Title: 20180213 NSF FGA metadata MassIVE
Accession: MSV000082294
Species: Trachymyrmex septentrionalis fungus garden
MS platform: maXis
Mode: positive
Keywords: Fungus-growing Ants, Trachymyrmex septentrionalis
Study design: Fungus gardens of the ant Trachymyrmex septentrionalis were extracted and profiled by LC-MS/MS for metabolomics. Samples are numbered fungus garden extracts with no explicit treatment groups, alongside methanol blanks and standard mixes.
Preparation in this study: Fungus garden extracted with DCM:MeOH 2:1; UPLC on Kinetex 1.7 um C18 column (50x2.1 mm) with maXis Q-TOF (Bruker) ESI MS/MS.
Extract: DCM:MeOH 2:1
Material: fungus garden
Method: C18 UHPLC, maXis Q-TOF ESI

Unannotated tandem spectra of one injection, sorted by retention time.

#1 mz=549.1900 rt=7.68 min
intense (40-100%): m/z 167.991 155.013 395.055 228.068
moderate (10-40%): m/z 184.039 377.041 396.054 397.055 99.081 379.044

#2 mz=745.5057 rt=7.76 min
intense (40-100%): m/z 745.507
moderate (10-40%): m/z 195.003
faint (0-10%): m/z 436.177 309.271 435.296 95.086 603.540 184.072 743.378 604.536

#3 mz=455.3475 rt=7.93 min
intense (40-100%): m/z 455.343
moderate (10-40%): m/z 251.060 437.335 438.340
faint (0-10%): m/z 211.130 233.199 424.352 171.024 259.190 281.134

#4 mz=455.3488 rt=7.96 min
intense (40-100%): m/z 455.344
moderate (10-40%): m/z 130.066 99.044 421.316 437.334 453.336 157.083 438.343 151.076 267.207

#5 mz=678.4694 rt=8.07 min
intense (40-100%): m/z 353.265
moderate (10-40%): m/z 354.271 381.301 382.301 537.441
faint (0-10%): m/z 311.250 97.101 237.222 312.258 121.102

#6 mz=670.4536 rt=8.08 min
intense (40-100%): m/z 670.456
moderate (10-40%): m/z 649.559
faint (0-10%): m/z 363.244 650.467 650.552 115.082 351.303 667.553 632.442 651.578

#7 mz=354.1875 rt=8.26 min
intense (40-100%): m/z 354.187
moderate (10-40%): m/z 228.046
faint (0-10%): m/z 229.051 269.084 268.085 312.326 101.045 97.105 119.085 283.101

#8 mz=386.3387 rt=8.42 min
intense (40-100%): m/z 386.337
moderate (10-40%): m/z 177.159
faint (0-10%): m/z 216.174 203.049 163.111 121.104 341.189 138.092 224.196 306.273

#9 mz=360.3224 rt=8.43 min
intense (40-100%): m/z 95.088 135.117 282.270 280.258 168.133 163.143 97.103 196.176 251.175 149.060

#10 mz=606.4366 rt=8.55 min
intense (40-100%): m/z 295.208 276.159 336.180
moderate (10-40%): m/z 322.166 434.290 606.441 217.123 277.166 258.149 235.131

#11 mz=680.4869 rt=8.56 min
intense (40-100%): m/z 355.283
moderate (10-40%): m/z 356.287 239.235 313.273
faint (0-10%): m/z 539.459 327.255 282.280 240.239 155.008 95.084

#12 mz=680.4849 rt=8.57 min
intense (40-100%): m/z 355.286
moderate (10-40%): m/z 356.288 239.238
faint (0-10%): m/z 313.273 539.469 357.288

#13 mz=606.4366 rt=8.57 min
intense (40-100%): m/z 276.159 434.291 322.168 258.149 336.177
moderate (10-40%): m/z 295.204 217.122 606.430 235.131 189.128

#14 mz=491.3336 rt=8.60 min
intense (40-100%): m/z 491.329 379.204 321.131
moderate (10-40%): m/z 377.180 269.209 449.341 473.447 265.055 185.131 203.078

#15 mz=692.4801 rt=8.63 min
intense (40-100%): m/z 551.465
moderate (10-40%): m/z 552.467 632.450 633.449 225.215
faint (0-10%): m/z 239.232 123.115 313.238 299.252 610.470

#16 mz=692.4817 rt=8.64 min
intense (40-100%): m/z 551.463 552.469
moderate (10-40%): m/z 692.474 632.449 239.243 299.259 610.458
faint (0-10%): m/z 327.249 123.119 553.477

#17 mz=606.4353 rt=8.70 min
intense (40-100%): m/z 322.163
moderate (10-40%): m/z 434.292 304.157 276.158 323.165 546.414
faint (0-10%): m/z 305.153 235.139 217.121 388.281

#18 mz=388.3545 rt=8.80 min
intense (40-100%): m/z 304.172 388.357 386.248
faint (0-10%): m/z 305.173 167.993 105.069 205.106 213.154 341.194 136.030

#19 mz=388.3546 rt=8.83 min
intense (40-100%): m/z 388.353
moderate (10-40%): m/z 304.174 386.251
faint (0-10%): m/z 95.085 167.996 168.997 176.139 196.992 342.202 340.361

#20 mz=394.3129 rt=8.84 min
intense (40-100%): m/z 137.041
moderate (10-40%): m/z 135.026 138.044
faint (0-10%): m/z 392.389 139.035 97.103 109.009 392.209 167.994 392.330

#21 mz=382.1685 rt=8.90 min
intense (40-100%): m/z 199.965
moderate (10-40%): m/z 165.978 166.986
faint (0-10%): m/z 201.960 340.355 200.969 341.366

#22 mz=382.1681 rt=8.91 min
intense (40-100%): m/z 199.964
moderate (10-40%): m/z 165.977 166.985 284.292 201.961
faint (0-10%): m/z 200.970 340.354

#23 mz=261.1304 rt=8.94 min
intense (40-100%): m/z 261.129
moderate (10-40%): m/z 149.088
faint (0-10%): m/z 204.858

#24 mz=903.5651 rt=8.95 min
intense (40-100%): m/z 625.268 903.561 626.265
moderate (10-40%): m/z 565.244 538.260 607.257 886.539 885.546 566.248 624.254

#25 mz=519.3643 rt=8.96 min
intense (40-100%): m/z 519.365
moderate (10-40%): m/z 167.993 407.246 517.392 149.103 131.070 517.327 216.183 154.108
faint (0-10%): m/z 516.475

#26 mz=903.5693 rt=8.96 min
intense (40-100%): m/z 903.564 625.270 538.258 626.271 885.553 565.247
moderate (10-40%): m/z 567.270 566.244 901.604 537.268

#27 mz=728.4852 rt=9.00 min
intense (40-100%): m/z 591.495 685.445 728.481
moderate (10-40%): m/z 381.299 686.453 415.223 565.484 120.967 587.460 339.289

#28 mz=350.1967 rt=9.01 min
intense (40-100%): m/z 167.992
moderate (10-40%): m/z 270.273
faint (0-10%): m/z 320.174 168.992 170.149 195.140 169.994 135.014 350.195 224.200

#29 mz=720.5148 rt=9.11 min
intense (40-100%): m/z 367.282
moderate (10-40%): m/z 368.285 579.493 355.281 267.084 395.315 286.094 221.078 381.299
faint (0-10%): m/z 326.283

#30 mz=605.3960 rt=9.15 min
intense (40-100%): m/z 603.534 602.570 603.450 603.573 98.058 149.135 603.415
moderate (10-40%): m/z 139.086 502.266 232.173

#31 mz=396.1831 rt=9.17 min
intense (40-100%): m/z 199.966
moderate (10-40%): m/z 166.983 394.346
faint (0-10%): m/z 201.964 200.965 312.325 166.058 134.097 228.230 167.995

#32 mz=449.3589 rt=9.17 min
intense (40-100%): m/z 449.359
moderate (10-40%): m/z 337.232
faint (0-10%): m/z 169.995 224.014 153.095 194.160 306.290 447.267 338.247 159.076

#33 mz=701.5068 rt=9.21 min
intense (40-100%): m/z 701.506
faint (0-10%): m/z 698.451 646.350 280.282 699.391 589.386 505.331 460.301 644.360 590.382

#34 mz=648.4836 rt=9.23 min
intense (40-100%): m/z 378.223 286.144 190.122 245.116 406.222 304.152
moderate (10-40%): m/z 360.213 177.085 648.482 322.167

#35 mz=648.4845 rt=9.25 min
intense (40-100%): m/z 378.225 406.225 304.154 286.144 322.167
moderate (10-40%): m/z 190.121 648.486 245.116 379.227 287.146

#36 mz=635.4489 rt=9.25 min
intense (40-100%): m/z 635.446 633.429
moderate (10-40%): m/z 523.321 521.305
faint (0-10%): m/z 501.258 633.352 197.081 323.268 411.202 115.087

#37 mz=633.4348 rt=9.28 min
intense (40-100%): m/z 633.435 521.306
moderate (10-40%): m/z 409.182 523.323 197.077 522.307
faint (0-10%): m/z 630.518 97.064 265.167 291.123

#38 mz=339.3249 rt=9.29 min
intense (40-100%): m/z 256.264
moderate (10-40%): m/z 257.267 121.100 107.082
faint (0-10%): m/z 151.146 139.108 165.161 153.129 97.061 191.182

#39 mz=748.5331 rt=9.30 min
intense (40-100%): m/z 367.285
moderate (10-40%): m/z 368.288 688.509 381.298 605.516 689.511 382.300 228.086 712.537 711.525

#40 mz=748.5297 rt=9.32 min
intense (40-100%): m/z 367.281 381.297 605.514
moderate (10-40%): m/z 368.285 382.299 746.538 353.268 606.521 712.534 95.088

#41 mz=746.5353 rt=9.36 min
intense (40-100%): m/z 744.538 367.284
moderate (10-40%): m/z 381.300 368.284 632.418 195.004 605.523 743.544 339.286
faint (0-10%): m/z 746.540

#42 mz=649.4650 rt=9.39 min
intense (40-100%): m/z 649.466
moderate (10-40%): m/z 213.074 537.340 647.443 535.322
faint (0-10%): m/z 589.457 423.199 538.352 425.210 478.318

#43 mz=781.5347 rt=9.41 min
intense (40-100%): m/z 781.530 778.038
moderate (10-40%): m/z 779.523 711.516 777.537 778.524 184.072 777.473 749.516 707.510

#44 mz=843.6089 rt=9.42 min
intense (40-100%): m/z 843.606
moderate (10-40%): m/z 785.555 784.581 217.111 783.593 217.149 776.474 785.596 649.478 685.613

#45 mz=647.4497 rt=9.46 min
intense (40-100%): m/z 647.447
moderate (10-40%): m/z 211.059 475.306 535.322 412.314 587.421 605.426 645.523
faint (0-10%): m/z 474.299 349.279

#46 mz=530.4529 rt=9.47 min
intense (40-100%): m/z 530.455
moderate (10-40%): m/z 167.997 402.226 292.224
faint (0-10%): m/z 430.220 175.151 431.211 482.471 402.260 360.347

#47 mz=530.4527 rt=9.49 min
intense (40-100%): m/z 530.451
moderate (10-40%): m/z 292.228 431.229
faint (0-10%): m/z 167.988 474.340 528.469 432.215 431.177 303.835 175.144

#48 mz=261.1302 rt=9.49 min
intense (40-100%): m/z 261.128
moderate (10-40%): m/z 162.128 195.095
faint (0-10%): m/z 177.138 217.905 184.096 259.144 186.162 123.087

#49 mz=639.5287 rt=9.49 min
intense (40-100%): m/z 115.085
moderate (10-40%): m/z 323.268 351.300 324.255 116.071 341.278 352.285
faint (0-10%): m/z 305.263 370.311 369.314

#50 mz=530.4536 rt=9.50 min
intense (40-100%): m/z 530.457 224.236
moderate (10-40%): m/z 430.220 270.240 528.467 201.157 177.165 419.260 192.069 510.504

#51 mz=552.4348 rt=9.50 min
intense (40-100%): m/z 552.436
moderate (10-40%): m/z 550.623 550.538
faint (0-10%): m/z 224.237 252.290 310.316 228.173 519.293 550.480 134.104

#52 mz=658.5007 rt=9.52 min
intense (40-100%): m/z 658.501 656.486
moderate (10-40%): m/z 546.380 544.360 434.249 547.389
faint (0-10%): m/z 433.239 432.240 545.373 656.412

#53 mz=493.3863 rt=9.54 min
intense (40-100%): m/z 381.262 493.383
moderate (10-40%): m/z 382.266 269.137
faint (0-10%): m/z 318.792 364.781 157.009 305.802 316.798 253.171

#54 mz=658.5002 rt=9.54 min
intense (40-100%): m/z 658.502
moderate (10-40%): m/z 546.380 656.495
faint (0-10%): m/z 434.254 544.359 547.383 432.239 435.254 548.380 137.066

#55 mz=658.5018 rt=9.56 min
intense (40-100%): m/z 658.499
moderate (10-40%): m/z 546.376
faint (0-10%): m/z 547.375 434.250 656.483 548.389 435.261 416.239 322.129 115.084

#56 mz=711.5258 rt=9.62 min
intense (40-100%): m/z 413.274 711.530
moderate (10-40%): m/z 355.279 115.089 414.281 709.578 343.224 394.299
faint (0-10%): m/z 357.284 201.064

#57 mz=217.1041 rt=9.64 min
intense (40-100%): m/z 217.103
moderate (10-40%): m/z 177.106 199.120 160.073 157.061 175.104 159.093 188.075 133.932 173.113

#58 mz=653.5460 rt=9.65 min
intense (40-100%): m/z 115.086 653.541
moderate (10-40%): m/z 495.276 323.267 369.305 355.295 496.279 338.269 319.272 116.090

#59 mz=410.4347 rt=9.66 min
intense (40-100%): m/z 284.291
moderate (10-40%): m/z 206.098 285.298
faint (0-10%): m/z 124.022 208.107 284.231 113.045 144.075

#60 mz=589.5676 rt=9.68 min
intense (40-100%): m/z 353.352 339.332 587.544
moderate (10-40%): m/z 224.236 325.317 308.286 340.354 323.321 336.330 586.526

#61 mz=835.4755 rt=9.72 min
intense (40-100%): m/z 689.543 667.563 690.552 351.303
moderate (10-40%): m/z 369.310 668.564 137.066 115.083 575.454 711.538

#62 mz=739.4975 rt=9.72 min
intense (40-100%): m/z 739.489
moderate (10-40%): m/z 671.548 368.349 737.530 440.288 373.275 672.535 701.433 439.279 314.269

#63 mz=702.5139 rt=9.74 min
intense (40-100%): m/z 561.481
moderate (10-40%): m/z 699.541 562.479 670.495 399.279 97.102 563.490 698.549 700.580 482.271

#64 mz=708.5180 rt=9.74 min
intense (40-100%): m/z 413.277 565.473 355.281 706.532
moderate (10-40%): m/z 705.527 356.284 239.230 393.297 394.301 411.314

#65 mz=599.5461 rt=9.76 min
intense (40-100%): m/z 599.546
moderate (10-40%): m/z 115.085
faint (0-10%): m/z 124.112 311.307 451.369 178.166 305.260 376.335 597.627 175.076

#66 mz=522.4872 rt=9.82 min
intense (40-100%): m/z 238.249 226.250 284.255
moderate (10-40%): m/z 272.257 239.253 285.255 227.257
faint (0-10%): m/z 270.247 520.492 109.101

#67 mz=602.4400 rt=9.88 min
intense (40-100%): m/z 599.547 367.365 600.551 339.340
moderate (10-40%): m/z 207.115 340.335 137.046 322.307 323.310 350.339

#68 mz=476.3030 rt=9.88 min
intense (40-100%): m/z 167.993
moderate (10-40%): m/z 168.995 476.302
faint (0-10%): m/z 168.019 109.100 123.115 431.341 149.022 167.911 474.319

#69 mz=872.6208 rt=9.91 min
intense (40-100%): m/z 872.617
moderate (10-40%): m/z 870.604
faint (0-10%): m/z 593.267 812.624 592.266 533.255 760.496 813.610 810.587 362.171

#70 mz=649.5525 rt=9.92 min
intense (40-100%): m/z 115.083 349.284 367.295
moderate (10-40%): m/z 331.273 116.068 351.296 369.315 141.065 397.335 647.450

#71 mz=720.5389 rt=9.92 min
intense (40-100%): m/z 720.541 608.412
moderate (10-40%): m/z 496.283 436.282 548.389 324.143 566.404 583.468 609.414 561.483

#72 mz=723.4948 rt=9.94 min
intense (40-100%): m/z 723.493
moderate (10-40%): m/z 720.541 721.548 608.422 496.282 278.144 583.466 164.009 609.426
faint (0-10%): m/z 436.262

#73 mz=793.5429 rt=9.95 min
intense (40-100%): m/z 617.511 790.580 618.511 793.543
moderate (10-40%): m/z 791.583 678.454 619.522
faint (0-10%): m/z 791.705 199.025 222.013

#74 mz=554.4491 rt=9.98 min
intense (40-100%): m/z 554.447 551.627
moderate (10-40%): m/z 552.552 551.551 271.279 231.079 273.263 223.055 300.233 277.225

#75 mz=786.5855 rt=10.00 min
intense (40-100%): m/z 786.585
moderate (10-40%): m/z 784.577 674.454
faint (0-10%): m/z 783.557 675.459 782.530 784.506 368.339 563.348 520.291

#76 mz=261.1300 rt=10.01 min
intense (40-100%): m/z 261.130
moderate (10-40%): m/z 164.092 179.086
faint (0-10%): m/z 220.882 167.095 233.114 189.779 149.158 140.012

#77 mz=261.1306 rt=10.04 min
intense (40-100%): m/z 261.132
moderate (10-40%): m/z 178.119 115.963 167.077 230.871 159.086 205.122 233.907
faint (0-10%): m/z 147.073 159.112

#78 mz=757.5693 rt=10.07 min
intense (40-100%): m/z 757.568
moderate (10-40%): m/z 381.302 711.456 615.493 714.471 645.440 713.480 345.276 403.291 616.508

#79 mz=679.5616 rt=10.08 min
intense (40-100%): m/z 115.084
moderate (10-40%): m/z 351.295 369.309 349.284 352.279 536.471 367.300 133.098 535.475 350.266

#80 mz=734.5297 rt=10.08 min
intense (40-100%): m/z 355.284 591.503 592.499
moderate (10-40%): m/z 339.289 593.514 381.300 356.292 382.297 439.293 732.450

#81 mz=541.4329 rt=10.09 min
intense (40-100%): m/z 541.439 401.278
moderate (10-40%): m/z 224.241 261.124 538.535 402.270 270.245 471.754 261.060 538.445

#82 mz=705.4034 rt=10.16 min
intense (40-100%): m/z 705.401
moderate (10-40%): m/z 561.486 322.167 286.143 434.285 350.163
faint (0-10%): m/z 304.158 591.468 703.560 190.126

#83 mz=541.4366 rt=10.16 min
intense (40-100%): m/z 541.435 401.280 261.120
moderate (10-40%): m/z 402.283 403.289
faint (0-10%): m/z 320.256 523.522 120.964 165.057 539.543

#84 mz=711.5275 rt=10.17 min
intense (40-100%): m/z 711.531 413.277
moderate (10-40%): m/z 414.277 399.302 601.488
faint (0-10%): m/z 709.576 343.222 417.297 201.061 375.291

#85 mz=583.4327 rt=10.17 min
intense (40-100%): m/z 541.443 401.277
moderate (10-40%): m/z 542.440 483.341 187.071 583.424 402.280 580.581
faint (0-10%): m/z 261.123 543.446

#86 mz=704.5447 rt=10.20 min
intense (40-100%): m/z 322.165 704.542 286.141 434.292 304.154 350.161
moderate (10-40%): m/z 561.481 190.123 462.280 245.115

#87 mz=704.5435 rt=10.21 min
intense (40-100%): m/z 322.163 350.163 304.152 434.283 286.144
moderate (10-40%): m/z 137.066 462.281 561.478 190.121 323.171

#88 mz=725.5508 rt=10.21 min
intense (40-100%): m/z 197.081
moderate (10-40%): m/z 164.006 198.080 725.556
faint (0-10%): m/z 557.297 177.171 215.174 169.088 229.193 237.107

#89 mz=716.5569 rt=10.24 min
intense (40-100%): m/z 137.067 716.566 433.311 148.036
moderate (10-40%): m/z 417.310 713.536 601.488 698.533 415.278 602.482

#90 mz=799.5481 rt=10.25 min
intense (40-100%): m/z 705.518 706.521
moderate (10-40%): m/z 781.533 707.526 712.547 708.544 213.056
faint (0-10%): m/z 444.235 257.114 797.559

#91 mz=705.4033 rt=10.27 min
intense (40-100%): m/z 705.405
moderate (10-40%): m/z 703.558 322.165
faint (0-10%): m/z 137.064 562.506 392.297 462.286 703.503 286.142 263.128

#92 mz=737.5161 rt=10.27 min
intense (40-100%): m/z 737.515
moderate (10-40%): m/z 439.290 694.528 355.285 381.298 356.289
faint (0-10%): m/z 735.463 693.507 593.514 383.311

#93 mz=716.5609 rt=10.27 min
intense (40-100%): m/z 137.070 716.567
moderate (10-40%): m/z 713.543 601.481 417.305 413.278 414.282 602.489 714.530 148.037

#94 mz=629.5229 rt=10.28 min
intense (40-100%): m/z 629.526 373.280
moderate (10-40%): m/z 374.283
faint (0-10%): m/z 449.279 115.083 333.293 590.442 373.328 224.239 281.038

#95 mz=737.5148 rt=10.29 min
intense (40-100%): m/z 737.518 439.291
moderate (10-40%): m/z 382.305 381.305 479.234 735.483 735.614 329.021 693.537 269.092

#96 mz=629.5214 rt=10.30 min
intense (40-100%): m/z 629.525 373.281
moderate (10-40%): m/z 374.284 115.086 351.303
faint (0-10%): m/z 589.443 590.433 309.292 237.219 299.062

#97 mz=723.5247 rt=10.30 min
intense (40-100%): m/z 655.540 656.540
moderate (10-40%): m/z 373.284
faint (0-10%): m/z 657.557 197.078 120.965 580.498 374.290 562.490 723.527

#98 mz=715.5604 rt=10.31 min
intense (40-100%): m/z 715.563 137.070
moderate (10-40%): m/z 712.528 601.478 655.536 414.279 417.308 713.529 656.550
faint (0-10%): m/z 418.315

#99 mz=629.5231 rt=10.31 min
intense (40-100%): m/z 629.518 373.281
moderate (10-40%): m/z 115.088 374.284 231.076 449.275
faint (0-10%): m/z 626.428 627.572 351.287 626.553

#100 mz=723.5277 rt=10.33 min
intense (40-100%): m/z 685.431 655.537
moderate (10-40%): m/z 686.434 656.540 164.008 720.448 561.490 583.472 197.076 657.533
